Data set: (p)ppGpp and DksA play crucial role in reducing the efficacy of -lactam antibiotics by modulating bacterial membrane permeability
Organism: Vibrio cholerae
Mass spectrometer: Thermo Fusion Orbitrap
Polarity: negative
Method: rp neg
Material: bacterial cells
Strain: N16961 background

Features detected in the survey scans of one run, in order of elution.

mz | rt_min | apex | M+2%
163.0400 | 6.63 | 9.4e3 | -
332.1618 | 6.63 | 8.8e3 | -
209.9190 | 6.63 | 7.1e3 | -
352.9880 | 6.63 | 3.0e3 | -
134.9877 | 6.63 | 2.8e3 | -
365.8887 | 6.66 | 3.9e3 | -
433.8369 | 6.66 | 3.8e3 | -
150.9987 | 6.66 | 3.7e3 | -
149.0030 | 6.66 | 3.7e3 | -
217.9525 | 6.66 | 3.0e3 | -
146.0457 | 6.69 | 5.3e3 | -
267.0099 | 6.69 | 3.6e3 | -
193.9519 | 6.69 | 3.4e3 | -
501.8246 | 6.69 | 3.0e3 | -
141.0556 | 6.72 | 2.4e4 | -
311.1590 | 6.72 | 1.4e4 | -
240.9109 | 6.72 | 3.1e3 | -
159.0662 | 6.75 | 2.4e4 | -
225.9267 | 6.75 | 6.9e3 | -
158.8466 | 6.75 | 4.9e3 | -
128.8779 | 6.75 | 4.2e3 | -
432.8657 | 6.75 | 4.0e3 | -
320.8645 | 6.75 | 3.1e3 | -
592.8364 | 6.75 | 3.1e3 | -
76.0119 | 6.75 | 2.7e3 | -
140.0351 | 6.75 | 2.6e3 | -
615.8443 | 6.78 | 4.0e3 | -
364.8781 | 6.78 | 3.6e3 | -
146.9438 | 6.78 | 3.4e3 | -
428.8717 | 6.78 | 3.4e3 | -
258.9160 | 6.81 | 2.7e4 | -
390.2037 | 6.81 | 2.1e4 | -
320.8866 | 6.81 | 8.9e3 | -
221.0043 | 6.81 | 3.3e3 | -
112.9707 | 6.81 | 3.2e3 | -
444.8912 | 6.81 | 3.1e3 | -
396.9214 | 6.81 | 2.8e3 | -
172.8678 | 6.84 | 1.1e4 | -
91.2347 | 6.84 | 8.3e3 | -
90.7730 | 6.84 | 7.7e3 | -
